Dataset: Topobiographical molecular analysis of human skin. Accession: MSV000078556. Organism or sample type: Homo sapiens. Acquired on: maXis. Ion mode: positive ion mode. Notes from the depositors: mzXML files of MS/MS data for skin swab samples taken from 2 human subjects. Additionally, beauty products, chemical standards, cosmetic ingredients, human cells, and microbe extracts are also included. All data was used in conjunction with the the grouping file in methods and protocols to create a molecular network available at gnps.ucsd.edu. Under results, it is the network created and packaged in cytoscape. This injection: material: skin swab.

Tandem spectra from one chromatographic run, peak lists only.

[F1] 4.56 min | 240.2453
<mz>95.0856 96.0884 105.0341 109.0967 123.1192 135.1198 161.0954 161.1256 163.0757 164.0783 165.0892 168.1018 209.1197 217.0515 223.1393</mz>
<intensity>27.46 26.48 38.25 19.62 24.51 21.57 22.55 19.62 100.00 16.67 18.64 19.62 23.53 19.62 20.60</intensity>

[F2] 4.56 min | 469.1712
<mz>83.0392 149.0577 161.0903 254.1523 255.1707 257.1595 285.1445 317.0762 360.2531 365.1602 388.1622 395.2883 407.1754 436.2736 451.3017 453.3047 454.3975 466.2350</mz>
<intensity>88.47 80.75 73.08 100.00 84.61 76.89 73.08 76.89 88.47 88.47 73.08 73.08 84.61 84.61 57.69 76.89 73.08 57.69</intensity>

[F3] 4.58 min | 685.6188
<mz>183.1744 240.2326 241.2337 242.2362 307.2726 343.2950 344.2971 345.2969 365.2775 366.2841 623.8494</mz>
<intensity>4.17 100.00 18.36 5.73 4.04 72.66 25.66 5.47 11.07 4.43 4.17</intensity>

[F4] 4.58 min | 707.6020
<mz>105.0687 106.0717 117.0682 126.0495 133.0594 151.1110 169.0983 240.2318 241.2364 243.9806 251.0904 254.1904 255.0597 266.1349 300.3145 307.2692 311.1427 318.6927 365.1332 365.2773 366.1323 366.2810 381.2032 396.6652 481.0796 505.3624 533.4158 663.8187</mz>
<intensity>8.18 7.83 7.83 14.23 8.18 9.97 7.83 31.67 9.97 7.83 7.83 8.18 9.97 8.90 9.25 15.66 8.54 8.90 32.37 100.00 8.18 20.64 8.90 8.18 11.39 8.18 9.61 8.18</intensity>

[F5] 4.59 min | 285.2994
<mz>106.0859 109.1051 113.0590 123.1159 123.9755 125.0970 144.0307 147.0452 149.1330 157.1057 167.0338 181.1571 210.0614 215.2102 237.1077 237.1873 240.2330 241.2336 247.2368 253.1834 269.0228 270.2737 283.2610</mz>
<intensity>8.52 7.03 8.15 7.78 7.03 7.40 8.52 7.78 11.48 8.15 12.97 7.78 9.26 7.40 8.89 7.40 100.00 15.18 6.29 7.78 11.11 7.03 9.26</intensity>

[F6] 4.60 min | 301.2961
<mz>240.2323 241.2363 258.2470 259.2686</mz>
<intensity>100.00 17.38 7.21 6.34</intensity>

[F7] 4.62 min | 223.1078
<mz>101.0583 119.9619 120.0795 121.0302 124.0441 148.1198 149.0232 150.0237 151.1120 161.0701 163.0764 164.0842 177.0547 195.1190 196.1124 205.1600 207.1479 208.0319</mz>
<intensity>6.96 6.68 5.57 13.09 6.41 7.24 100.00 11.70 5.57 9.47 5.57 6.41 30.64 6.96 5.57 5.57 8.36 6.68</intensity>

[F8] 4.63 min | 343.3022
<mz>105.0331 163.0750 164.0792 174.8969 240.2317 241.2363 242.2404</mz>
<intensity>10.51 20.12 9.46 4.05 100.00 9.91 5.86</intensity>

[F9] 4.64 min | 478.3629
<mz>95.0893 107.0485 110.9863 159.1156 193.0866 225.1155 244.2601 292.1262 292.2689 298.2791 299.2025 299.2664 316.2850 317.2860 319.2288 345.0843 383.1646 433.2640 435.0992 457.2797 460.3357 461.2585</mz>
<intensity>16.14 15.60 11.83 10.22 10.22 16.14 11.29 10.75 11.83 22.58 10.75 15.05 100.00 33.33 11.29 13.44 11.83 10.22 10.75 10.22 17.21 12.37</intensity>

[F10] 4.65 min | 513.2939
<mz>112.0865 119.0881 127.1112 133.0846 135.1149 144.0851 146.0967 151.0694 166.0921 205.1174 219.1362 226.1638 227.1606 231.9863 239.2339 246.1374 283.2577 311.1801 365.1945 375.0627 435.2527 459.3077 462.1949 477.3193 493.3170 498.2987 506.6145 511.3142</mz>
<intensity>71.84 74.96 65.60 59.36 65.60 78.12 65.60 59.36 74.96 78.12 71.84 62.48 96.84 78.12 68.72 81.24 65.60 71.84 62.48 65.60 65.60 68.72 65.60 71.84 81.24 71.84 100.00 90.60</intensity>

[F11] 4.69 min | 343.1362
<mz>92.0565 105.0322 121.0290 135.0442 151.1133 153.0164 163.0774 163.1102 164.0768 185.1147 186.1332 190.1199 201.0487 205.1197 223.0975 240.2327 241.2331 261.1151 282.0900 289.1797 295.0591 309.2209 310.0754 311.0531 313.0716 325.0757 327.0769 335.1625</mz>
<intensity>8.45 25.34 8.79 14.19 8.79 18.25 71.29 8.45 24.66 7.77 9.13 7.77 8.45 11.15 8.11 100.00 10.81 8.11 7.77 9.13 7.77 9.13 10.47 13.52 10.14 8.11 11.83 9.13</intensity>

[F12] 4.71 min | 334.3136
<mz>96.0767 102.0541 102.0681 105.0340 105.0666 111.0763 120.0672 147.0643 149.0587 187.1273 198.9990 224.2304 234.2416 239.2382 240.2510 252.2414 268.2616 278.7450 279.0372 280.2616 298.2708 301.1970 304.1543 316.2843 317.2036 317.2870 331.2323 332.3123</mz>
<intensity>9.20 14.80 9.60 8.40 8.40 8.00 9.20 8.00 56.82 8.40 12.00 8.40 9.20 9.20 10.40 8.80 8.80 9.20 8.80 21.60 16.00 11.60 8.40 100.00 8.40 35.20 8.40 13.20</intensity>

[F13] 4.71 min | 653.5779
<mz>298.2728 316.2823 335.1881 335.2307 337.1063 338.2674 339.2706 340.2665</mz>
<intensity>4.01 11.90 4.14 5.89 7.64 100.00 26.20 4.14</intensity>

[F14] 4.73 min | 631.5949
<mz>171.1345 214.2121 250.2551 278.2418 280.2621 281.2685 298.2726 299.2756 316.2844 317.2865 629.3563</mz>
<intensity>4.50 4.29 9.09 5.21 21.14 9.50 20.02 6.43 100.00 30.74 4.60</intensity>

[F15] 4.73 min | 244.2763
<mz>121.1034 128.0618 132.0819 135.0829 141.0891 145.0867 162.0962 163.1509 194.9836 227.1958</mz>
<intensity>95.65 100.00 86.96 86.96 82.61 91.30 100.00 82.61 95.65 73.91</intensity>

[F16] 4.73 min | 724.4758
<mz>124.0773 143.1011 145.0628 151.0718 184.1126 208.1008 217.1892 218.1542 258.1041 265.0170 293.1942 306.0574 316.2855 317.2862 335.2126 337.0945 362.9336 365.1337 409.1618 410.1666 411.1701 425.1908 442.7298 566.3024 649.6647 717.7925 721.3577 721.4085</mz>
<intensity>5.38 5.38 6.36 5.38 5.38 5.87 5.13 5.13 5.13 5.62 5.38 5.38 10.27 7.82 8.07 6.85 5.38 5.13 100.00 46.95 10.02 5.87 6.36 5.38 6.60 6.60 7.34 6.85</intensity>

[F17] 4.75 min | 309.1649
<mz>103.0527 107.0492 119.0484 121.0640 129.0708 131.0859 133.0659 137.0595 147.0836 157.1007 161.0594 162.0668 178.0758 179.0840 185.0954 189.0687 190.0871 195.1475 222.0624 229.0892 235.0752 236.0770 249.0929 255.1007 259.1144 267.0991 277.1230 291.2033</mz>
<intensity>37.29 69.12 38.21 25.46 46.39 27.28 100.00 94.55 34.56 32.74 26.36 50.00 53.65 28.19 45.47 24.56 26.36 25.46 32.74 37.29 32.74 23.64 29.11 35.46 25.46 48.19 33.64 27.28</intensity>

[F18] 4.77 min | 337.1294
<mz>105.0707 127.1097 132.9815 135.0829 149.0626 189.0032 241.0857 272.1625 287.0919 319.2574 334.2208 335.1289 335.1808 335.1896 335.2031 335.2206</mz>
<intensity>43.65 36.38 36.38 47.28 36.38 34.54 40.01 36.38 38.18 38.18 36.38 100.00 27.28 25.46 36.38 27.28</intensity>

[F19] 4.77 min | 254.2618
<mz>97.0634 99.9900 110.0708 111.0827 121.0707 123.1159 137.1333 140.9522 153.1291 155.1006 163.0733 187.1764 191.1824 197.0083 201.1835 207.0725 216.0130 224.2400 231.9379 233.0262 235.1676 236.2363</mz>
<intensity>26.31 25.00 30.25 31.57 35.52 25.00 26.31 30.25 35.52 25.00 100.00 30.25 26.31 27.62 28.95 28.95 25.00 85.52 26.31 27.62 28.95 55.25</intensity>

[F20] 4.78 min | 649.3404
<mz>95.0506 105.0728 111.0438 111.0806 112.0487 113.0584 126.0540 127.0739 143.0859 155.0698 156.0733 171.1396 173.0813 177.1132 217.1047 221.0475 304.1823 306.1610 337.1050 367.1997 400.7543 430.7724 433.2063 442.0150 552.3102 579.3022 605.2800 625.6584</mz>
<intensity>16.80 17.56 41.99 19.85 18.32 29.77 17.56 27.48 20.61 100.00 28.24 47.34 36.63 21.38 64.90 16.80 16.80 17.56 87.76 16.80 17.56 18.32 16.80 17.56 16.80 21.38 53.42 16.80</intensity>

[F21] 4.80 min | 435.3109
<mz>93.0415 105.0279 107.0506 121.0363 128.9905 168.0374 193.1225 205.0835 213.1298 233.1354 245.1434 252.0774 253.0442 260.3224 263.1658 299.0616 311.0549 324.1676 329.0591 340.1494 353.2200 357.0587 377.3069 421.1338 425.7814 433.1486 433.2045 433.2578</mz>
<intensity>13.30 11.82 11.32 23.15 10.34 9.85 10.34 18.22 9.85 10.34 10.83 10.34 12.80 10.34 11.32 17.24 19.70 9.85 12.80 12.31 11.82 13.30 12.80 12.31 11.82 100.00 24.13 19.70</intensity>

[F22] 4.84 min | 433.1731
<mz>111.0533 111.0805 165.0594 178.0610 211.0158 217.0515 223.1748 228.0363 233.0744 245.1464 249.1440 257.0447 265.1594 271.0188 271.0660 272.1098 281.0401 289.0792 331.1708 345.0625 350.1551 370.0715 373.0563 380.6779 386.2100 387.0693 403.1078 431.2854</mz>
<intensity>60.02 60.02 100.00 69.99 50.00 62.52 60.02 57.50 50.00 55.01 55.01 52.52 52.52 50.00 55.01 67.50 55.01 50.00 57.50 75.03 52.52 87.48 62.52 60.02 57.50 80.01 82.50 72.54</intensity>

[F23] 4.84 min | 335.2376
<mz>105.0319 124.9336 138.1268 147.1149 149.0551 150.0618 177.1310 179.0785 192.1374 198.9973 239.0586 247.2365 250.0863 251.0714 279.2365 298.2713 304.0919 316.2863 317.2924 319.2288 333.2067 333.3053</mz>
<intensity>28.39 25.93 30.86 30.86 17.28 23.45 25.93 27.16 24.68 23.45 23.45 27.16 29.63 27.16 24.68 29.63 27.16 100.00 24.68 23.45 51.85 61.72</intensity>

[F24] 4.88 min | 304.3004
<mz>111.0806 114.0611 121.1000 137.1299 139.1452 173.0142 181.0127 183.1427 191.0999 238.2571 250.2489 251.2387 256.1372 256.2615 257.2589 263.1465 268.2622 269.2639 286.2726 287.2787 288.2868 298.1752 302.3037</mz>
<intensity>16.46 11.59 14.02 15.86 15.24 12.20 12.80 13.42 11.59 13.42 20.12 13.42 16.46 30.48 12.80 15.86 60.37 21.34 100.00 22.56 13.42 21.34 18.90</intensity>

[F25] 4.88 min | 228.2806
<mz>135.9531 136.9564 149.0577 151.0352 163.9383 164.9819 173.0508 175.1205 181.9444 182.9518 186.9491 193.1253 194.1600 195.0670 207.1211 211.0625 212.2384 213.1647</mz>
<intensity>37.48 35.70 32.13 39.26 76.78 39.26 48.19 33.93 35.70 35.70 73.22 42.85 33.93 62.48 33.93 33.93 100.00 39.26</intensity>

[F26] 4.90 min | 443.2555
<mz>105.0686 155.1085 177.1125 207.1382 209.0512 210.0383 246.1873 250.1744 255.1104 259.1816 263.1238 337.2367 355.1042 356.1121 369.1200 385.1640 390.2253 391.2052 399.1712 400.1743 401.1736 409.2532 414.1837 423.2213 423.2990 426.2697 441.2475 441.2899</mz>
<intensity>7.32 6.62 8.01 7.67 8.01 6.97 9.41 6.97 6.62 6.97 7.67 5.92 11.15 5.92 6.97 29.96 9.06 5.23 100.00 21.25 12.55 7.32 6.27 7.32 6.62 7.32 5.92 7.32</intensity>

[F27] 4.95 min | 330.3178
<mz>95.0893 98.9838 105.0338 106.0368 119.0859 122.9284 127.0783 129.0537 134.0612 149.0229 149.0599 174.9889 175.9871 176.9898 179.1039 194.9864 201.1221 249.1848 249.2584 264.2689 265.2663 277.2519 285.1432 294.2197 294.2792 295.2830 312.2878 313.2031</mz>
<intensity>7.64 12.73 14.90 7.64 9.09 8.36 9.09 8.00 7.64 11.27 59.28 10.55 7.64 11.64 8.00 8.00 8.36 9.09 10.18 12.37 8.36 12.37 10.91 7.64 100.00 20.36 10.18 8.73</intensity>

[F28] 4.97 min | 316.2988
<mz>95.0864 113.0622 123.1158 129.0547 130.0857 131.0876 134.9905 137.0960 141.0914 149.0603 150.0663 211.2185 229.0462 231.1906 250.2525 252.2384 254.2475 255.2511 256.2549 268.2647 269.2663 280.2645 281.2685 298.2320 298.2742 299.2780 300.2816 314.3002</mz>
<intensity>20.79 17.40 14.98 11.60 11.11 11.60 10.15 18.37 10.15 49.77 17.88 11.11 10.63 11.11 14.50 10.63 100.00 25.61 10.63 19.33 11.60 72.01 27.07 15.95 98.09 41.58 16.43 11.11</intensity>

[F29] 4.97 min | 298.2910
<mz>239.2335 250.2514 251.2552 257.2468 275.2596 280.2635 281.2668</mz>
<intensity>6.14 7.54 4.13 13.99 6.24 100.00 15.89</intensity>

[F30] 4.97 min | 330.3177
<mz>149.0607 211.2042 251.2384 262.2543 264.2687 274.2524 276.2691 277.2534 278.2536 282.2779 292.2626 294.2790 295.2794 296.2837 312.2885</mz>
<intensity>17.68 10.56 5.46 5.81 17.68 4.03 4.98 8.30 4.39 6.29 5.81 100.00 23.49 4.86 15.19</intensity>

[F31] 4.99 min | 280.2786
<mz>101.0583 105.0318 125.0970 133.1007 139.1100 146.0679 147.1174 149.0235 149.1330 163.0745 167.1134 189.0934 191.1466 191.1741 201.0517 201.1673 210.1998 223.1778 234.1900 238.9357 239.1620 248.2567 250.2553 254.2474 262.2515 265.2502</mz>
<intensity>30.43 53.63 30.43 28.99 36.24 28.99 27.55 31.89 27.55 100.00 37.70 34.78 30.43 34.78 33.35 30.43 31.89 31.89 27.55 31.89 66.71 28.99 66.71 28.99 84.10 27.55</intensity>

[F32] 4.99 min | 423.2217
<mz>105.0707 143.1059 171.1336 172.1419 184.0748 187.1518 191.1439 223.0858 230.1066 239.0833 251.1282 279.2300 283.1773 320.0571 325.2030 377.0945 408.3121 421.2392</mz>
<intensity>46.35 56.11 80.46 68.31 48.77 56.11 46.35 46.35 51.23 46.35 100.00 58.54 46.35 53.65 46.35 58.54 46.35 100.00</intensity>

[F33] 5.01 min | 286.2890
<mz>91.0540 94.0684 95.0854 103.0736 124.1238 139.1124 143.0964 149.0650 155.0838 191.1796 199.1365 216.1971 227.1606 238.2579 240.2403 247.0709 247.2241 248.0657 250.2497 263.0866 265.2521 266.2419 267.1859 267.1980 268.2626 269.2657</mz>
<intensity>8.06 8.06 12.10 8.87 7.66 11.29 9.68 10.49 8.06 9.68 8.06 7.66 7.66 18.54 8.47 10.08 12.10 9.27 6.85 8.06 8.06 8.06 8.87 6.45 100.00 18.96</intensity>

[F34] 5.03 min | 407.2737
<mz>91.0540 119.0816 121.0378 135.1152 186.0708 195.1224 198.0298 240.0772 271.0614 272.0443 274.9178 317.2108 333.1275 355.2835 371.1876 375.3167 383.3592 389.2390 389.2931 405.1800 405.2245 405.2647 405.3561</mz>
<intensity>28.01 42.68 21.34 30.68 25.33 25.33 26.67 26.67 30.68 29.33 28.01 25.33 30.68 45.32 26.67 25.33 26.67 100.00 20.00 31.99 37.33 58.66 25.33</intensity>

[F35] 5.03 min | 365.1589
<mz>111.0491 137.0937 149.0213 150.0984 153.0749 183.1023 193.1225 208.1352 213.1210 243.1000 329.1667 348.2589 363.2156 363.2379</mz>
<intensity>85.19 74.05 74.05 81.45 85.19 70.38 70.38 77.79 81.45 70.38 66.68 55.57 62.98 100.00</intensity>

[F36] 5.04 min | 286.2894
<mz>238.2500 250.2503 251.2547 265.2565 268.2636 269.2664</mz>
<intensity>19.95 7.50 4.81 5.23 100.00 21.50</intensity>

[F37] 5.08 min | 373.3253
<mz>102.0501 117.1004 118.0533 119.0794 124.0374 125.1337 153.0921 197.1467 224.0518 240.2405 252.9303 254.2469 255.2495 256.2675 267.8728 287.1583 308.2770 314.2046 314.8674 337.2478 356.3093 363.2025 371.2412 371.2701</mz>
<intensity>6.15 7.07 5.85 5.85 6.77 6.46 7.39 5.85 6.46 6.46 6.77 100.00 15.38 6.46 6.15 8.00 8.00 5.85 6.46 6.15 5.85 5.85 10.46 8.62</intensity>

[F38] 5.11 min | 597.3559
<mz>97.1006 102.0922 125.1003 133.0984 141.1150 146.1087 153.0896 156.0757 194.0907 199.1280 199.1690 225.1095 227.1245 261.1377 284.1014 291.1551 301.0901 303.1670 335.2136 345.1323 356.1742 387.2462 431.2386 439.2645 495.6924 556.3703 579.8762 595.3430</mz>
<intensity>44.45 37.04 42.60 37.04 46.30 37.04 51.85 37.04 38.89 40.76 37.04 37.04 40.76 46.30 40.76 38.89 35.19 35.19 35.19 38.89 40.76 37.04 40.76 48.15 40.76 46.30 40.76 100.00</intensity>

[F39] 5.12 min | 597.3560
<mz>105.0360 107.0852 125.0981 138.0545 167.1108 167.9781 209.0742 229.1350 239.1263 239.1755 309.7484 322.9624 326.1250 335.2755 336.1316 357.2371 368.1869 400.2845 401.2119 409.2200 415.2276 435.7173 479.2758 486.2345 488.1741 491.3288 577.3463 595.3420</mz>
<intensity>62.51 62.51 68.77 65.66 65.66 68.77 62.51 65.66 68.77 62.51 65.66 62.51 62.51 62.51 75.02 96.90 75.02 65.66 71.92 90.69 96.90 78.17 65.66 65.66 75.02 100.00 65.66 87.54</intensity>

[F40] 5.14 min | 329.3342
<mz>105.0348 107.0897 125.0648 125.1003 127.1097 129.0650 135.1175 149.0592 149.0795 155.0862 173.1554 194.0603 196.9932 197.1132 201.0319 205.1230 234.0516 263.9081 268.2644 269.2695 270.2711 279.2332 286.2853 295.2779 296.2352 311.1882 327.0811 327.2348</mz>
<intensity>5.59 4.90 6.06 5.13 6.06 4.66 7.69 13.05 5.36 4.90 5.13 5.13 4.66 4.90 4.43 7.69 5.13 4.90 100.00 30.54 7.23 6.06 10.72 5.36 5.13 4.66 4.66 6.29</intensity>

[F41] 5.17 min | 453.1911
<mz>111.0817 137.0518 149.0972 152.1121 166.0971 170.1028 183.1077 199.1448 205.1172 209.1374 225.1005 240.1295 248.1000 257.0893 267.1574 268.2601 269.2689 285.1378 329.1766 339.2735 365.2780 413.2617 419.2822 421.2645 426.7130 450.2578 451.2717 451.3244</mz>
<intensity>100.00 76.03 64.02 80.03 80.03 84.02 88.02 76.03 80.03 80.03 88.02 80.03 76.03 96.01 80.03 76.03 84.02 96.01 84.02 88.02 84.02 76.03 55.99 64.02 96.01 84.02 72.04 80.03</intensity>

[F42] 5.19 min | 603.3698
<mz>125.0965 135.0798 153.0901 189.1107 227.1277 228.1301 379.2101 397.2219 398.2252 415.2324 416.2356 549.3057 567.3167 568.3226 585.3246 586.3343</mz>
<intensity>16.35 5.77 5.98 4.17 52.10 10.64 4.03 46.17 10.29 100.00 29.49 4.24 43.95 13.84 33.11 14.54</intensity>

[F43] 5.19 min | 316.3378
<mz>105.0306 105.0682 106.0859 109.1009 117.0896 123.1136 129.0491 136.0806 144.0874 149.0610 150.0570 185.1661 223.1570 264.1245 265.2501 269.2628 278.2076 279.2388 281.2834 282.2765 291.1076 298.3144 300.2849 301.2982 314.3249</mz>
<intensity>28.57 20.95 20.00 19.04 18.09 21.91 21.91 20.95 22.86 100.00 18.09 20.95 19.04 20.00 19.04 38.08 19.04 12.38 20.00 21.91 19.04 29.52 31.43 20.95 80.00</intensity>

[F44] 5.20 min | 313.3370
<mz>91.0521 105.0318 123.1136 149.0615 150.0302 186.9397 191.1191 195.1030 196.1421 225.2199 233.0412 239.1139 239.2338 243.2203 263.1334 268.2643 269.2691 277.1805 277.2209 278.2142 295.2305 296.2246 311.2457</mz>
<intensity>12.27 11.66 12.88 31.91 14.12 11.66 11.66 14.72 15.34 12.88 11.66 11.66 11.66 12.88 13.50 100.00 11.66 11.66 12.88 12.27 9.81 13.50 25.77</intensity>

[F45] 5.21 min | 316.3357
<mz>105.0336 107.0856 122.1076 125.0937 139.1054 141.1198 147.1174 149.0584 150.0620 167.1469 177.0880 233.0383 233.2265 238.1313 240.2252 253.2056 269.2621 270.2700 278.2392 279.2284 280.2309 281.3003 297.0709 299.1751 314.0919 314.3212</mz>
<intensity>15.04 14.37 17.00 12.42 13.07 12.42 13.72 100.00 15.04 18.29 9.80 12.42 12.42 12.42 12.42 18.96 26.80 15.04 14.37 15.68 12.42 12.42 18.29 12.42 14.37 35.29</intensity>

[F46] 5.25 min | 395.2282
<mz>105.0350 106.0332 123.0450 129.0566 177.0913 178.0946 179.0978 195.1003 200.0945 201.1121 202.1131 271.1565 273.1689 274.1727 363.2634 377.1922 393.2158</mz>
<intensity>12.16 4.17 7.67 7.83 100.00 14.83 4.00 6.50 4.33 12.50 5.67 4.00 13.83 6.34 4.17 11.33 6.34</intensity>

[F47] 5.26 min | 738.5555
<mz>95.0816 117.0316 134.0866 168.1122 205.0776 235.1068 242.2540 243.1368 267.1707 271.1739 305.0880 308.2937 309.2968 321.1090 322.1112 326.3059 344.3138 345.3200 346.3172 357.2033 407.2367 417.1842 437.1924 438.1960 443.2867 497.2566 529.2365 615.1306</mz>
<intensity>8.30 7.55 7.55 7.55 8.68 7.55 7.55 7.55 7.55 7.55 8.30 38.87 18.49 14.72 7.55 14.34 100.00 29.05 9.81 7.92 10.57 10.19 17.74 7.92 8.30 7.55 8.68 7.55</intensity>

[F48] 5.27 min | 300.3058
<mz>97.0673 105.0341 109.1010 111.1162 116.0893 125.0960 135.0830 160.0550 163.0762 217.9136 221.2190 222.2315 223.1215 239.2301 243.1007 252.2689 253.2710 255.1836 257.2475 258.2526 264.2720 265.1434 265.2082 266.1480 281.2113 282.2448 282.2786 283.2816</mz>
<intensity>6.12 4.53 5.90 4.31 4.99 5.67 5.90 4.76 11.11 4.53 4.31 4.31 4.31 9.30 13.61 13.15 5.22 4.76 25.39 7.71 7.26 5.67 5.44 4.31 14.51 4.76 100.00 39.45</intensity>

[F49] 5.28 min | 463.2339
<mz>120.0882 122.0285 155.0541 171.1391 191.0037 205.1971 210.0125 238.1159 243.0995 244.0986 249.1880 255.1676 263.1206 266.2061 274.2031 303.1636 307.2517 311.1917 324.1032 355.0683 369.1490 385.2614 395.3201 402.6988 445.2896 446.3643 460.7855 461.1612</mz>
<intensity>6.96 9.52 7.32 7.32 7.32 9.52 8.06 8.79 100.00 18.68 7.69 7.69 7.32 7.69 7.32 8.06 8.42 7.32 7.69 7.32 7.32 8.79 7.32 8.06 9.52 7.32 8.79 15.75</intensity>

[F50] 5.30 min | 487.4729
<mz>226.2160 243.1018 244.2276 245.2310 266.2102 267.2111</mz>
<intensity>5.26 8.44 100.00 14.09 15.67 4.17</intensity>

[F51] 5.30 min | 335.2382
<mz>127.1141 147.1173 199.1533 222.1157 247.2053 249.1503 257.0957 262.1732 266.2088 302.2192 315.3051 317.2127 333.2047</mz>
<intensity>55.86 64.70 79.40 55.86 58.84 79.40 76.47 55.86 82.37 55.86 67.63 38.23 100.00</intensity>
